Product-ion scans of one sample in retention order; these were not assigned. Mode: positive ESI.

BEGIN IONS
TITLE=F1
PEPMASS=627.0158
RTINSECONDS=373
143.121 13
532.626 8
532.962 5
542.017 7
623.044 17
624.045 100
625.045 18
627.012 10
END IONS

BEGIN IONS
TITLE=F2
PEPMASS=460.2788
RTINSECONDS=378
107.087 9
119.088 100
120.091 15
129.054 6
135.083 50
415.218 6
END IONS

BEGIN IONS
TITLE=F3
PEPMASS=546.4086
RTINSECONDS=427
89.060 37
133.088 100
149.098 11
177.115 38
209.122 10
END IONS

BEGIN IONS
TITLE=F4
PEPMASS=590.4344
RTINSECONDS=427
89.060 35
131.072 10
133.087 100
147.082 22
177.114 44
209.122 28
221.143 12
253.150 13
273.228 11
335.259 14
END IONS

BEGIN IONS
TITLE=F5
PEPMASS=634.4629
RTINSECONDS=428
89.061 44
133.088 100
134.090 18
177.116 54
209.120 22
221.139 14
335.265 13
END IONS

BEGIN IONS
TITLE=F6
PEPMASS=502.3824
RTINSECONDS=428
89.057 37
133.087 100
209.120 91
289.140 39
END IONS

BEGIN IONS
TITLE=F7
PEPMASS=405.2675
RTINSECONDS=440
142.064 3
171.065 3
283.268 11
284.273 4
293.141 3
294.142 2
405.268 100
END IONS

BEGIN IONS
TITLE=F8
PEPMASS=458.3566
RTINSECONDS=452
121.066 90
133.090 48
156.079 34
165.093 100
186.086 37
209.119 38
247.210 92
248.215 40
291.236 56
315.185 51
END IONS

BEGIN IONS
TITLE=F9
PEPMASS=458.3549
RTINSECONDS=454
89.063 33
121.065 73
133.089 70
147.081 36
165.094 95
247.212 100
291.236 63
292.240 29
315.182 75
316.184 24
END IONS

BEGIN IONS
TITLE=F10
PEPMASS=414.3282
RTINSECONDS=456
89.061 15
121.066 100
133.087 17
147.080 17
165.093 70
209.122 11
247.211 40
248.213 12
271.160 54
272.164 17
END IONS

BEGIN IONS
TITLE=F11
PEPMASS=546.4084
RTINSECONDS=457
89.061 37
121.067 36
133.087 70
165.093 39
177.116 27
247.209 100
291.236 98
292.240 21
403.239 35
529.380 29
END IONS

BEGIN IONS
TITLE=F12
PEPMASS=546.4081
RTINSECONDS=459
89.062 33
121.066 39
133.088 63
165.094 38
177.116 26
247.210 100
291.236 82
292.240 20
403.239 28
529.381 25
END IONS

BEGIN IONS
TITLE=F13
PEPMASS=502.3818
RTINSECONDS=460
89.061 32
121.066 67
133.088 57
147.082 22
165.094 57
209.120 21
247.209 100
248.212 21
291.237 79
359.213 49
END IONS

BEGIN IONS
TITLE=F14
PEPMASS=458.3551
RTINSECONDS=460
89.061 28
121.066 100
133.088 49
147.083 23
165.094 72
209.120 24
247.210 89
248.213 18
291.236 45
315.185 77
END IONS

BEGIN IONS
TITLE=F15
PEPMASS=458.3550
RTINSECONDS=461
89.061 28
121.066 100
133.088 49
147.083 22
165.094 68
209.120 20
247.210 78
248.213 16
291.237 44
315.185 66
END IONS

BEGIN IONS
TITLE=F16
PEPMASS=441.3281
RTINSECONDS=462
89.061 23
93.071 9
121.067 100
133.089 18
147.082 24
165.094 35
209.122 10
247.209 55
248.212 12
291.237 17
END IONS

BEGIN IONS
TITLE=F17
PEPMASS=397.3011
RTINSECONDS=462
89.061 10
119.086 6
121.067 100
122.070 12
133.088 13
135.082 7
147.083 15
165.093 28
247.210 27
271.154 8
END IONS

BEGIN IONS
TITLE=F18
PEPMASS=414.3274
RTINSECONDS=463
89.061 16
121.066 100
122.071 17
133.088 20
147.081 16
165.093 57
209.121 13
247.210 36
271.157 43
293.141 12
END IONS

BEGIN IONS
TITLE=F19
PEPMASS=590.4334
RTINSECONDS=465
133.088 92
147.086 28
149.096 36
165.091 49
177.114 36
247.208 73
248.212 37
291.238 100
447.266 30
573.409 28
END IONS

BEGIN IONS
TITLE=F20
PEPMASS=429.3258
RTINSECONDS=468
120.083 15
166.086 8
429.327 100
END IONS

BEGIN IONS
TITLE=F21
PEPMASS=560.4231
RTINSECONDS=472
89.063 36
121.069 33
133.087 93
165.094 65
177.116 31
261.225 100
262.227 32
305.252 80
403.238 36
543.402 37
END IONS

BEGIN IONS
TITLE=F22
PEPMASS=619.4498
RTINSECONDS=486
331.959 7
393.977 14
413.983 13
415.977 11
455.993 15
475.999 21
477.996 36
540.013 87
558.025 36
619.447 100
END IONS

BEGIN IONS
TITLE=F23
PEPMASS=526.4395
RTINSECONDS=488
89.061 60
133.088 100
134.091 10
177.116 36
283.179 21
327.206 77
328.205 19
END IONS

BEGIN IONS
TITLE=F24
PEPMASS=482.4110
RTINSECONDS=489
89.059 57
133.089 100
177.115 34
283.179 44
284.183 24
END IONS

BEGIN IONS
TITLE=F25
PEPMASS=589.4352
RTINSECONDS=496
587.552 5
589.437 100
END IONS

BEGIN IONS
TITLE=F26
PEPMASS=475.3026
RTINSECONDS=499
251.051 95
252.051 8
307.114 100
308.116 16
363.177 76
364.178 22
419.241 14
420.239 5
END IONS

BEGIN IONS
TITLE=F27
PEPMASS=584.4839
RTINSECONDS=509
89.060 40
133.088 100
177.115 28
371.231 76
END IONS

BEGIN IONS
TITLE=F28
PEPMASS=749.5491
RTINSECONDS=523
749.468 5
749.548 100
END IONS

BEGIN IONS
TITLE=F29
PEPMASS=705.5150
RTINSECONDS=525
705.521 100
END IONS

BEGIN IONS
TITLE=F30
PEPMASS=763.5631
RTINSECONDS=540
763.476 5
763.561 100
END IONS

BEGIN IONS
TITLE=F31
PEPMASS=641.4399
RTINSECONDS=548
641.438 100
END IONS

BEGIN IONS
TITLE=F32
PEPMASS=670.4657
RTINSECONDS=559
175.133 5
371.921 5
670.461 100
END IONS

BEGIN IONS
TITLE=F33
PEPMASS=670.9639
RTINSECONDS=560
447.291 7
669.447 6
670.962 100
END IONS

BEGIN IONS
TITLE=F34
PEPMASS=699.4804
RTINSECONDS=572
603.540 5
699.483 100
END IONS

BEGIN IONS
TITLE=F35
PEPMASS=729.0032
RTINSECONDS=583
389.261 5
563.388 4
727.470 6
729.005 100
END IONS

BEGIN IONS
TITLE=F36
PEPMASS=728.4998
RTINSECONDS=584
175.139 4
215.150 4
447.302 3
505.343 3
728.501 100
END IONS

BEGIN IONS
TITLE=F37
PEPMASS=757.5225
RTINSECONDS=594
117.088 4
184.076 6
755.453 7
757.523 100
END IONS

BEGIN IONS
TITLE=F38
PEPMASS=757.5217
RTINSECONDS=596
117.090 5
157.106 4
175.136 3
184.076 6
389.257 3
447.288 3
506.342 3
563.378 3
755.457 6
757.523 100
END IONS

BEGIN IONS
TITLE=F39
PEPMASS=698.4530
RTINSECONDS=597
121.103 4
417.247 4
533.338 4
603.532 5
675.951 11
698.455 100
END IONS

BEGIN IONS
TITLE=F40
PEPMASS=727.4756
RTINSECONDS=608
87.044 7
475.284 4
704.474 4
704.966 8
727.476 100
END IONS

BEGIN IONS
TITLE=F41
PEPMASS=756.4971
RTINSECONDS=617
184.073 4
200.121 4
475.290 5
533.332 6
591.370 4
649.402 3
733.492 5
733.992 3
756.496 100
END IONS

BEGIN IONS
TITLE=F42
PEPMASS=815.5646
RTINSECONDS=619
117.089 3
157.105 5
157.126 2
175.133 3
389.256 3
447.297 4
505.335 2
621.418 3
679.459 3
815.565 100
END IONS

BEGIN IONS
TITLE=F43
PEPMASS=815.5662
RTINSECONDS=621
157.104 3
186.124 4
389.251 4
447.301 3
505.340 2
563.381 7
621.425 3
737.517 3
795.551 3
815.564 100
END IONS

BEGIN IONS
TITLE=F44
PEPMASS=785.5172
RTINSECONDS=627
87.045 7
184.077 7
229.143 3
341.197 3
475.294 4
591.384 3
762.523 5
763.018 4
763.523 3
785.517 100
END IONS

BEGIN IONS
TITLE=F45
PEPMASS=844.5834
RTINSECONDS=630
184.071 2
186.122 2
331.213 2
389.247 2
447.303 4
505.332 4
563.378 3
621.420 2
737.517 2
844.588 100
END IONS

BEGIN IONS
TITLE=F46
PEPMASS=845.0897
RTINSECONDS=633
117.091 3
273.194 3
447.293 4
563.378 4
621.419 3
679.462 5
737.491 3
843.523 5
843.579 12
845.086 100
END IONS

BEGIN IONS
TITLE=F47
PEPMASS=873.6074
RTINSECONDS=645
117.090 4
175.135 2
371.247 2
447.299 3
505.337 4
563.375 5
621.413 4
679.463 3
853.588 3
873.606 100
END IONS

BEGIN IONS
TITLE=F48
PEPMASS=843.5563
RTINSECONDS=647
87.045 5
200.122 2
417.251 6
475.290 7
476.294 3
533.340 3
649.416 3
707.462 2
841.581 3
843.559 100
END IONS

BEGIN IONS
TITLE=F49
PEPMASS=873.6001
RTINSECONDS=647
186.127 3
447.295 4
505.329 3
621.419 6
737.495 3
796.555 2
853.587 2
873.606 100
END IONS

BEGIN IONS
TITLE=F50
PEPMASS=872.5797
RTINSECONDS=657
200.122 4
475.289 4
533.329 5
591.377 6
649.413 6
707.459 7
765.503 5
870.112 4
870.602 3
872.578 100
END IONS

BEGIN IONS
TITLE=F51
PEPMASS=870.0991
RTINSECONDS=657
87.043 100
117.090 60
417.253 44
475.289 67
533.325 73
534.341 42
591.378 79
649.428 72
765.510 42
823.543 69
END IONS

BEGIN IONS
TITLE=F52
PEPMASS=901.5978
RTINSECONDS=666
87.044 5
417.255 3
475.294 5
533.336 3
591.372 3
649.424 4
707.454 8
765.503 3
899.115 4
901.600 100
END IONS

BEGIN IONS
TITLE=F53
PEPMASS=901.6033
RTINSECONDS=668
87.045 3
157.121 3
417.247 4
475.292 4
591.375 4
649.411 4
765.509 3
823.549 4
899.621 4
901.599 100
END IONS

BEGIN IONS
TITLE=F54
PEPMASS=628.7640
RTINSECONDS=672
331.216 4
380.250 5
447.289 6
628.762 100
END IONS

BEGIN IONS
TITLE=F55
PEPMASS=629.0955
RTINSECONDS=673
313.201 3
447.299 7
523.474 4
563.383 3
626.290 4
629.096 100
END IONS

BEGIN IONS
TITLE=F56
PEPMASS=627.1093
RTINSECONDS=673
389.248 12
496.332 16
505.339 13
623.380 10
624.039 100
624.380 22
625.044 13
625.328 10
625.396 13
END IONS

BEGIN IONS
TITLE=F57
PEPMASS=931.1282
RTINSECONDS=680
200.118 5
475.287 6
533.338 6
603.537 11
649.412 4
707.459 4
765.501 6
881.588 4
928.644 6
931.125 100
END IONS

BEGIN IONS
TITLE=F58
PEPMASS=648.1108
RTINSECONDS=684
409.270 4
447.285 4
467.314 4
496.326 6
621.414 4
648.112 100
END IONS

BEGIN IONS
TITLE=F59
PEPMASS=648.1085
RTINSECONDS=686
389.254 2
409.272 3
438.295 3
447.298 3
496.838 3
621.433 3
648.109 100
END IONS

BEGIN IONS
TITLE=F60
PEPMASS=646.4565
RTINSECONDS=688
117.096 74
371.248 57
389.257 80
621.418 100
632.091 68
END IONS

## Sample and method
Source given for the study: food metagenome
Acquired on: maXis
Material: food and beverage
Extract: ethanol
Method: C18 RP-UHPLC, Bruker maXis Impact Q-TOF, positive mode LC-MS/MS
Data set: Global Foodomics dataset 3500
Tags: food
Repository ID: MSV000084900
